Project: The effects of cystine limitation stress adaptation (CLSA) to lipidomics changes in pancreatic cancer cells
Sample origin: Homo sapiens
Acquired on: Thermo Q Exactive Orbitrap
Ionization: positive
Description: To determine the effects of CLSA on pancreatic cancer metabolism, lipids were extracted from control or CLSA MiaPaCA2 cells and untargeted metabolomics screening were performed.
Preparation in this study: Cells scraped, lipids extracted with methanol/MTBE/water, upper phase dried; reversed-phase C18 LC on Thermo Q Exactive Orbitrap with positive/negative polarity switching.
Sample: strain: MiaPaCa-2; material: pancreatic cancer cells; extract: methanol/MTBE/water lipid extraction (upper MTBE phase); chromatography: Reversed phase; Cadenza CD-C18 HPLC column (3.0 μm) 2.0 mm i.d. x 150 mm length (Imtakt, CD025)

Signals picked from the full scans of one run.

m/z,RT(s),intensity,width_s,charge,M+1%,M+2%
721.7183,1396,1.5e6,13,-,-,-
378.2488,1396,1.4e6,76,-,-,-
508.3121,1396,7.0e5,23,-,-,-
494.2965,1396,5.9e5,42,-,-,-
430.3165,1396,5.9e5,39,-,-,-
168.1748,1396,5.9e5,57,-,-,-
183.1017,1396,5.7e5,34,-,-,-
316.2485,1396,5.2e5,27,-,-,-
314.2327,1396,4.7e5,23,-,-,-
430.2803,1396,4.6e5,48,-,-,-
144.1384,1396,3.5e5,17,-,-,-
391.2520,1396,3.5e5,64,-,-,-
434.3115,1396,3.5e5,39,-,-,-
747.7338,1400,4.1e6,17,1,58,14
664.5876,1400,2.6e6,20,1,43,-
600.5566,1400,1.7e6,17,-,-,-
705.6881,1400,1.5e6,17,1,65,-
719.7023,1400,1.4e6,17,1,41,-
754.5718,1400,1.3e6,13,1,39,-
376.2694,1400,1.2e6,70,-,-,-
733.7183,1400,1.2e6,17,1,59,-
748.6796,1400,1.0e6,26,-,-,-
436.2910,1400,7.9e5,44,-,-,-
584.5617,1400,7.8e5,13,-,-,-
684.6499,1400,7.7e5,17,-,-,-
668.5948,1400,6.9e5,13,-,-,-
628.6020,1400,5.9e5,13,-,-,-
335.1895,1400,5.7e5,20,-,-,-
416.3009,1400,5.6e5,29,-,-,-
446.2752,1400,5.6e5,32,-,-,-
447.3152,1400,5.4e5,20,-,-,-
522.3278,1400,5.0e5,42,-,-,-
444.2961,1400,4.8e5,64,-,-,-
342.2276,1400,4.5e5,27,-,-,-
480.3174,1400,4.2e5,20,-,-,-
462.3063,1403,2.6e6,70,-,-,-
704.5589,1403,2.3e6,13,-,-,-
404.2644,1403,2.3e6,68,1,25,-
388.2694,1403,1.8e6,68,1,22,-
672.5929,1403,1.8e6,13,-,-,-
652.5878,1403,1.7e6,13,1,51,-
348.2381,1403,1.5e6,73,-,-,-
350.2536,1403,1.2e6,70,-,-,-
288.2169,1403,1.2e6,70,-,-,-
330.2275,1403,1.1e6,68,-,-,-
492.3171,1403,1.0e6,51,1,33,-
833.7110,1403,9.5e5,13,1,47,-
416.2646,1403,7.2e5,32,-,-,-
690.6041,1403,6.8e5,13,-,-,-
506.3330,1403,6.3e5,17,-,-,-
408.2963,1403,5.6e5,23,-,-,-
156.1748,1403,5.6e5,13,-,-,-
450.3064,1403,5.5e5,35,-,-,-
334.2588,1403,4.1e5,27,-,-,-
196.1698,1403,3.7e5,20,-,-,-
394.2438,1403,3.4e5,89,-,-,-
316.2847,1403,3.3e5,27,-,-,-
506.2966,1403,3.2e5,32,-,-,-
406.2801,1406,2.4e6,73,-,-,-
448.2907,1406,1.5e6,73,-,-,-
392.2644,1406,1.4e6,70,1,14,-
232.1544,1406,9.7e5,75,-,-,-
322.2226,1406,7.8e5,67,-,-,-
786.6364,1406,7.4e5,13,-,-,-
492.4053,1406,6.8e5,39,-,-,-
448.3271,1406,4.5e5,70,-,-,-
502.3379,1406,4.3e5,44,-,-,-
142.1591,1406,3.7e5,64,-,-,-
375.2575,1406,3.6e5,29,-,-,-
181.1224,1406,3.5e5,35,-,-,-
344.2070,1406,3.4e5,17,-,-,-
868.6790,1410,4.9e6,31,1,60,15
626.5721,1410,4.3e6,21,1,43,-
850.6319,1410,3.6e6,14,1,65,-
994.7166,1410,3.2e6,14,-,-,-
1073.8554,1410,2.8e6,13,1,57,-
718.6710,1410,1.8e6,10,-,-,-
710.6658,1410,1.4e6,13,1,48,-
759.6087,1410,1.1e6,16,-,-,-
876.6461,1410,1.1e6,14,1,43,-
954.7225,1410,9.0e5,13,-,-,-
902.6997,1413,3.1e6,13,1,61,-
762.6371,1413,1.7e6,13,1,71,-
706.5746,1417,5.3e6,11,1,45,20
594.5822,1417,5.1e6,14,-,-,-
788.6512,1417,4.0e6,21,1,45,-
595.5858,1417,3.3e6,9,-,-,-
852.6831,1417,3.2e6,14,1,64,-
620.5977,1417,2.5e6,11,1,40,-
894.6942,1417,2.4e6,34,1,64,-
824.6747,1417,1.8e6,11,2,114,-
203.4195,1417,1.8e6,11,-,-,-
1125.7967,1417,1.5e6,11,-,-,-
998.7498,1417,1.1e6,11,1,50,-
203.6704,1417,4.7e5,11,-,-,-
1108.7713,1419,2.1e6,14,1,57,-
674.6081,1419,1.7e6,8,-,-,-
695.7027,1419,9.7e5,11,-,-,-
156.1578,1419,3.8e5,89,-,-,-
392.2879,1422,1.4e6,175,-,-,-
